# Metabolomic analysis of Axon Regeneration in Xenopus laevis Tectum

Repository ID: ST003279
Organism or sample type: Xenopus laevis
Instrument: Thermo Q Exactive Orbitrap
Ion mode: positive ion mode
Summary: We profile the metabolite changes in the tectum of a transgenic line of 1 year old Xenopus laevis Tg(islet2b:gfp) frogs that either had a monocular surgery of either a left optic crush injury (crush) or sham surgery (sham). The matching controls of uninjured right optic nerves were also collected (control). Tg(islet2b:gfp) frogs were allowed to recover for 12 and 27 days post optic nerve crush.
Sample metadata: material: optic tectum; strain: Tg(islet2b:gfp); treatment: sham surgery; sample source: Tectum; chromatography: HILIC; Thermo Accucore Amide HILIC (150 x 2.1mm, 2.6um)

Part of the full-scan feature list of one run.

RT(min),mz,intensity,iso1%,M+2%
0.50,368.4240,3.8e5,23,-
0.50,348.3251,3.8e5,-,-
0.50,497.2345,3.7e5,-,-
0.50,478.2915,3.6e5,30,26
0.50,527.2731,3.6e5,25,35
0.50,719.3515,3.6e5,37,39
0.50,437.2343,3.5e5,13,-
0.50,101.1076,3.5e5,-,-
0.50,277.1041,3.4e5,-,-
0.50,449.2860,3.3e5,28,-
0.50,146.9800,3.2e5,-,-
0.50,366.2911,3.1e5,21,29
0.50,330.3144,3.1e5,-,-
0.50,90.9770,3.0e5,-,-
0.50,97.0763,3.0e5,-,-
0.50,483.2469,3.0e5,-,-
0.50,81.9883,2.9e5,-,-
0.50,338.2598,2.8e5,-,-
0.50,280.2992,2.8e5,-,-
0.50,141.1383,2.7e5,-,-
0.50,571.2991,2.7e5,31,24
0.50,371.0912,2.7e5,22,-
0.50,186.1849,2.7e5,-,-
0.50,302.2834,2.7e5,-,-
0.50,233.0780,2.7e5,-,-
0.50,102.0553,2.7e5,-,-
0.50,94.0655,2.6e5,-,-
0.50,114.1277,2.6e5,-,-
0.50,91.0544,2.6e5,-,-
0.50,285.3272,2.6e5,24,-
0.50,158.1536,2.6e5,-,-
0.50,129.1385,2.6e5,-,-
0.50,742.4481,2.5e5,45,36
0.50,108.0809,2.5e5,-,-
0.50,121.9743,2.5e5,-,-
0.50,340.3200,2.5e5,-,-
0.50,254.2835,2.4e5,-,-
0.50,763.3778,2.4e5,-,-
0.50,251.1846,2.3e5,-,-
0.50,729.4169,2.3e5,48,-
0.50,144.1380,2.2e5,-,-
0.50,374.3406,2.2e5,-,-
0.50,465.2600,2.2e5,-,-
0.50,270.3146,2.2e5,-,-
0.50,122.0964,2.2e5,-,-
0.50,172.1691,2.1e5,-,-
0.50,150.1274,2.1e5,-,-
0.50,581.3641,2.1e5,53,-
0.50,242.2471,2.1e5,-,-
0.50,183.1488,2.1e5,-,-
0.50,368.3512,2.1e5,-,-
0.50,615.3254,2.0e5,29,34
0.50,312.3616,2.0e5,-,-
0.50,659.3512,2.0e5,-,-
0.50,193.1809,1.9e5,-,-
0.50,127.1229,1.9e5,-,-
0.50,499.2209,1.9e5,44,-
0.50,228.2316,1.8e5,-,-
0.50,126.1276,1.8e5,-,-
0.50,255.1559,1.8e5,-,-
0.50,516.3880,1.8e5,-,-
0.50,214.2160,1.7e5,-,-
0.50,272.2940,1.7e5,-,-
0.50,481.2604,1.7e5,-,-
0.50,202.1796,1.7e5,-,-
0.50,773.4427,1.7e5,-,-
0.50,258.2784,1.7e5,-,-
0.50,136.1118,1.6e5,-,-
0.50,172.9793,1.6e5,-,-
0.50,71.0820,1.6e5,-,-
0.50,106.0653,1.6e5,-,-
0.50,545.2439,1.5e5,-,-
0.50,669.4163,1.5e5,-,-
0.50,240.9664,1.5e5,-,-
0.50,752.5132,1.5e5,-,-
0.50,155.1539,1.5e5,-,-
0.50,285.2895,1.5e5,-,-
0.50,541.2607,1.5e5,-,-
0.50,174.1485,1.4e5,-,-
0.50,356.3149,1.4e5,-,-
0.50,90.0917,1.3e5,-,-
0.50,416.2841,1.3e5,-,-
0.50,560.4139,1.3e5,13,-
0.50,148.0965,1.3e5,-,-
0.50,495.0891,1.3e5,-,-
0.50,388.3925,1.3e5,-,-
0.50,387.0859,1.2e5,-,-
0.50,169.1695,1.2e5,-,-
0.50,226.9509,1.2e5,-,-
0.50,807.4039,1.2e5,-,-
0.50,145.1332,1.2e5,-,-
0.50,117.1023,1.2e5,-,-
0.50,613.3700,1.1e5,-,-
0.50,196.1441,1.1e5,-,-
0.50,389.2498,1.1e5,-,-
0.50,280.1901,1.1e5,-,-
0.50,340.3927,1.0e5,-,-
0.50,340.3564,1.0e5,-,-
0.50,137.0455,1.0e5,-,-
0.50,169.1331,1.0e5,-,-
0.50,796.5390,1.0e5,-,-
0.50,405.0523,9.9e4,-,-
0.50,462.2966,9.9e4,-,-
0.50,130.1225,9.9e4,-,-
0.50,158.9637,9.4e4,-,-
0.50,75.0940,9.2e4,-,-
0.50,271.2737,8.8e4,-,-
0.50,222.1694,8.7e4,-,-
0.50,212.2003,8.6e4,-,-
0.50,485.2438,8.3e4,-,-
0.52,352.1813,1.2e6,22,-
0.52,532.3828,9.3e5,33,-
0.52,118.0862,8.2e5,-,-
0.52,566.3437,8.2e5,29,30
0.52,610.3699,8.0e5,39,-
0.52,432.2790,7.0e5,-,-
0.52,324.1501,6.8e5,17,-
0.52,654.3958,5.7e5,39,28
0.52,337.1453,5.5e5,19,-
0.52,313.1975,4.9e5,18,-
0.52,196.2055,4.1e5,15,-
0.52,328.2319,4.0e5,-,-
0.52,215.1248,3.6e5,-,-
0.52,208.1174,3.5e5,-,-
0.52,444.3306,3.5e5,25,-
0.52,132.0030,3.2e5,-,-
0.52,708.4871,2.8e5,47,-
0.52,240.1798,2.6e5,-,-
0.52,308.2422,2.5e5,-,-
0.52,212.1487,2.4e5,-,-
0.52,182.1899,2.4e5,16,-
0.52,472.3619,2.3e5,30,-
0.52,372.2580,2.2e5,-,-
0.52,520.3312,2.2e5,-,-
0.52,313.3203,2.1e5,-,-
0.52,506.3228,2.1e5,41,-
0.52,195.1223,2.0e5,-,-
0.52,625.3902,1.7e5,41,-
0.52,786.4743,1.7e5,35,21
0.52,146.0185,1.6e5,-,-
0.52,336.2733,1.5e5,-,-
0.52,296.2422,1.4e5,-,-
0.52,425.2859,1.4e5,-,-
0.52,400.3047,1.3e5,-,-
0.52,434.2654,1.2e5,-,-
0.52,564.3571,1.2e5,-,-
0.52,156.0418,1.2e5,-,-
0.52,276.2679,1.2e5,-,-
0.52,703.3773,1.1e5,-,-
0.52,439.2206,1.1e5,-,-
0.52,115.1230,1.1e5,-,-
0.52,239.1481,1.1e5,-,-
0.52,428.3357,1.1e5,-,-
0.52,250.2007,9.8e4,-,-
0.52,268.2109,9.7e4,-,-
0.52,525.2866,9.0e4,-,-
0.54,87.0920,4.4e5,-,-
0.54,284.3371,3.7e5,-,-
0.54,121.0161,2.9e5,-,-
0.54,173.0780,2.1e5,-,-
0.54,165.1382,1.5e5,-,-
0.54,205.1906,1.4e5,-,-
0.54,342.1007,8.9e4,-,-
0.62,106.0458,1.2e6,-,-
0.62,493.3121,1.2e6,26,-
0.62,118.0863,1.1e6,-,-
0.62,664.4613,1.1e6,36,-
0.62,698.4223,1.1e6,41,23
0.62,537.3383,1.1e6,37,-
0.62,121.0162,1.0e6,-,-
0.62,509.2862,1.0e6,37,-
0.62,453.2083,1.0e6,25,-
0.62,144.9819,1.0e6,-,-
0.62,478.2917,1.0e6,24,22
0.62,196.2055,9.9e5,-,-
0.62,100.1123,9.7e5,-,-
0.62,102.0552,9.6e5,-,-
0.62,527.2733,9.6e5,30,19
0.62,476.3053,9.6e5,23,-
0.62,685.3908,9.5e5,38,-
0.62,130.1589,9.4e5,-,-
0.62,328.2320,9.3e5,-,-
0.62,312.2888,9.1e5,19,-
0.62,277.1133,9.0e5,31,-
0.62,270.2784,8.9e5,-,-
0.62,497.2347,8.7e5,-,-
0.62,314.3044,8.6e5,16,-
0.62,81.9883,8.6e5,-,-
0.62,123.0790,8.5e5,-,-
0.62,331.2081,8.4e5,-,-
0.62,313.1976,8.4e5,18,-
0.62,719.3517,8.2e5,-,-
0.62,483.2471,7.7e5,27,34
0.62,444.3308,7.6e5,31,-
0.62,242.2836,7.5e5,17,-
0.62,449.2860,7.4e5,23,-
0.62,437.2345,7.3e5,19,-
0.62,368.4241,7.2e5,25,-
0.62,277.1041,7.0e5,-,-
0.62,101.1076,7.0e5,-,-
0.62,340.3201,6.9e5,-,-
0.62,348.3251,6.9e5,28,-
0.62,472.3621,6.7e5,24,-
0.62,571.2994,6.7e5,34,25
0.62,97.0763,6.7e5,-,-
0.62,84.0642,6.6e5,-,-
0.62,581.3643,6.5e5,37,-
0.62,119.1179,6.4e5,-,-
0.62,366.2912,6.4e5,33,31
0.62,708.4873,6.3e5,40,-
0.62,763.3775,6.2e5,49,41
0.62,308.2423,6.1e5,-,-
0.62,330.3146,6.0e5,-,-
0.62,114.1278,5.9e5,-,-
0.62,372.2581,5.7e5,-,-
0.62,659.3517,5.6e5,-,-
0.62,337.1454,5.6e5,-,-
0.62,280.2993,5.5e5,-,-
0.62,141.1383,5.4e5,-,-
0.62,545.2442,5.4e5,-,-
0.62,338.2598,5.4e5,-,-
0.62,742.4484,5.3e5,55,35
0.62,520.3314,5.3e5,23,-
0.62,729.4162,5.2e5,-,-
0.62,499.2209,5.0e5,-,-
0.62,625.3909,4.9e5,25,-
0.62,158.1536,4.7e5,-,-
0.62,146.9800,4.7e5,-,-
0.62,465.2602,4.7e5,-,-
0.62,94.0654,4.6e5,-,-
0.62,313.3204,4.6e5,-,-
0.62,228.2317,4.6e5,-,-
0.62,160.1329,4.5e5,-,-
0.62,615.3256,4.5e5,28,36
0.62,516.3881,4.5e5,31,-
0.62,182.1900,4.5e5,-,-
0.62,302.2835,4.4e5,-,-
0.62,108.0809,4.4e5,-,-
0.62,172.1692,4.3e5,-,-
0.62,312.3617,4.3e5,-,-
0.62,150.1275,4.3e5,-,-
0.62,405.2600,4.2e5,-,-
0.62,91.0545,4.2e5,-,-
0.62,481.2606,4.1e5,-,-
0.62,132.0030,4.0e5,-,-
0.62,254.2836,4.0e5,-,-
0.62,371.0913,3.9e5,-,-
0.62,506.3232,3.9e5,51,39
0.62,212.1487,3.8e5,-,-
0.62,129.1386,3.8e5,-,-
0.62,121.9743,3.8e5,-,-
0.62,541.2608,3.7e5,-,-
0.62,374.3407,3.7e5,-,-
0.62,336.2735,3.7e5,-,-
0.62,356.3149,3.6e5,-,-
0.62,233.0780,3.6e5,-,-
0.62,416.2842,3.6e5,-,-
0.62,71.0820,3.5e5,-,-
0.62,786.4743,3.5e5,-,-
0.62,183.1488,3.5e5,-,-
0.62,195.1224,3.4e5,-,-
0.62,240.1800,3.4e5,-,-
0.62,270.3147,3.4e5,-,-
0.62,202.1797,3.3e5,-,-
0.62,388.3928,3.3e5,-,-
0.62,242.2471,3.3e5,-,-
0.62,669.4167,3.3e5,-,-
0.62,428.3359,3.2e5,-,-
0.62,214.2160,3.2e5,-,-
0.62,127.1229,3.2e5,-,-
0.62,136.1118,3.1e5,-,-
0.62,258.2784,3.1e5,-,-
0.62,807.4036,3.1e5,-,-
0.62,122.0964,3.1e5,-,-
0.62,752.5137,3.0e5,56,-
0.62,215.1249,3.0e5,-,-
0.62,181.1331,3.0e5,-,-
0.62,495.0890,3.0e5,-,-
0.62,144.1380,2.9e5,-,-
0.62,126.1276,2.9e5,-,-
0.62,550.3492,2.9e5,-,-
0.62,387.0860,2.9e5,-,-
0.62,389.2498,2.9e5,-,-
0.62,564.3574,2.8e5,-,-
0.62,115.1230,2.7e5,-,-
0.62,272.2940,2.7e5,-,-
0.62,525.2871,2.6e5,-,-
0.62,296.2425,2.6e5,-,-
0.62,439.2210,2.6e5,-,-
0.62,285.2895,2.5e5,-,-
0.62,328.3200,2.5e5,-,-
0.62,276.2681,2.5e5,-,-
0.62,165.1383,2.4e5,-,-
0.62,796.5397,2.4e5,-,-
0.62,75.0940,2.4e5,-,-
0.62,155.1539,2.4e5,-,-
0.62,721.3472,2.4e5,-,-
0.62,255.1561,2.4e5,-,-
0.62,174.1485,2.3e5,-,-
0.62,193.1810,2.3e5,-,-
0.62,462.2969,2.3e5,-,-
0.62,294.2786,2.2e5,-,-
0.62,340.3931,2.2e5,-,-
0.62,208.1175,2.1e5,-,-
0.62,550.6267,2.1e5,-,-
0.62,342.2112,2.1e5,-,-
0.62,830.5004,2.1e5,-,-
0.62,128.1432,2.1e5,-,-
0.62,703.3772,2.1e5,-,-
0.62,186.1848,2.1e5,-,-
0.62,460.3102,2.1e5,-,-
0.62,251.1847,2.1e5,-,-
0.62,434.2659,2.1e5,-,-
0.62,604.4402,2.1e5,-,-
0.62,268.2111,2.0e5,-,-
0.62,405.0521,1.9e5,-,-
0.62,701.4225,1.9e5,-,-
0.62,560.4139,1.9e5,-,-
0.62,90.0917,1.9e5,-,-
0.62,271.2736,1.9e5,-,-
0.62,400.3045,1.8e5,-,-
0.62,713.4417,1.8e5,-,-
0.62,239.1481,1.8e5,-,-
0.62,340.2571,1.8e5,-,-
0.62,240.9664,1.8e5,-,-
0.62,117.1023,1.8e5,-,-
0.62,594.3747,1.8e5,-,-
0.62,482.4037,1.7e5,-,-
0.62,271.1509,1.7e5,-,-
0.62,280.1900,1.7e5,-,-
0.62,303.1407,1.7e5,-,-
0.62,376.3563,1.7e5,-,-
0.62,120.0807,1.6e5,-,-
0.62,230.2473,1.6e5,-,-
0.62,229.2714,1.6e5,-,-
0.62,222.1696,1.6e5,-,-
0.62,172.9794,1.6e5,-,-
0.62,145.1333,1.5e5,-,-
0.62,474.2902,1.5e5,-,-
0.62,479.0945,1.5e5,-,-
0.62,564.3283,1.4e5,-,-
0.62,334.2862,1.4e5,-,-
0.62,425.2861,1.4e5,-,-
0.62,183.1619,1.4e5,-,-
0.62,97.0399,1.4e5,-,-
0.62,373.2187,1.4e5,-,-
0.62,342.1009,1.4e5,-,-
0.62,608.3830,1.3e5,-,-
0.62,570.4559,1.3e5,-,-
0.62,140.0679,1.3e5,-,-
0.62,430.2633,1.3e5,-,-
0.62,283.1744,1.3e5,-,-
0.62,552.3456,1.2e5,-,-
0.62,181.1694,1.2e5,-,-
0.62,141.1019,1.1e5,-,-
0.62,526.4302,1.1e5,-,-
0.62,226.9509,1.1e5,-,-
0.62,173.0780,1.1e5,-,-
0.62,169.1696,1.1e5,-,-
0.62,789.5228,1.1e5,-,-
0.71,113.1073,1.2e6,12,-
0.71,488.3566,1.2e6,28,-
0.71,305.1560,1.2e6,13,-
0.71,256.1746,1.2e6,13,-
0.71,421.3159,9.6e5,-,-
0.71,664.4608,9.4e5,39,-
0.71,698.4219,9.4e5,47,33
0.71,196.2054,8.9e5,-,-
0.71,349.1821,8.6e5,16,-
0.71,125.1072,7.8e5,-,-
0.71,520.3311,7.7e5,26,-
0.71,328.2319,6.2e5,24,-
0.71,393.2846,6.0e5,-,-
0.71,393.2081,6.0e5,23,-
0.71,437.2343,5.4e5,17,-
0.71,182.1899,5.3e5,-,-
0.71,277.1132,5.3e5,18,-
0.71,708.4870,5.2e5,49,-
0.71,444.3305,5.2e5,33,-
0.71,372.2579,5.0e5,-,-
0.71,742.4480,5.0e5,27,37
0.71,284.2059,4.4e5,-,-
0.71,478.2915,4.3e5,27,23
0.71,416.2840,4.1e5,-,-
0.71,308.2422,4.0e5,-,-
0.71,331.2080,3.7e5,13,-
0.71,242.2835,3.6e5,-,-
0.71,141.1383,3.5e5,-,-
0.71,550.3485,3.5e5,-,-
0.71,564.3572,3.3e5,33,-
0.71,560.4137,3.1e5,-,-
0.71,581.3642,3.1e5,-,-
0.71,460.3100,2.9e5,-,-
0.71,516.3878,2.8e5,-,-
0.71,472.3618,2.8e5,-,-
0.71,752.5133,2.6e5,51,-
0.71,571.2990,2.5e5,39,32
0.71,506.3227,2.5e5,-,-
0.71,481.2603,2.5e5,36,-
0.71,594.3750,2.5e5,-,-
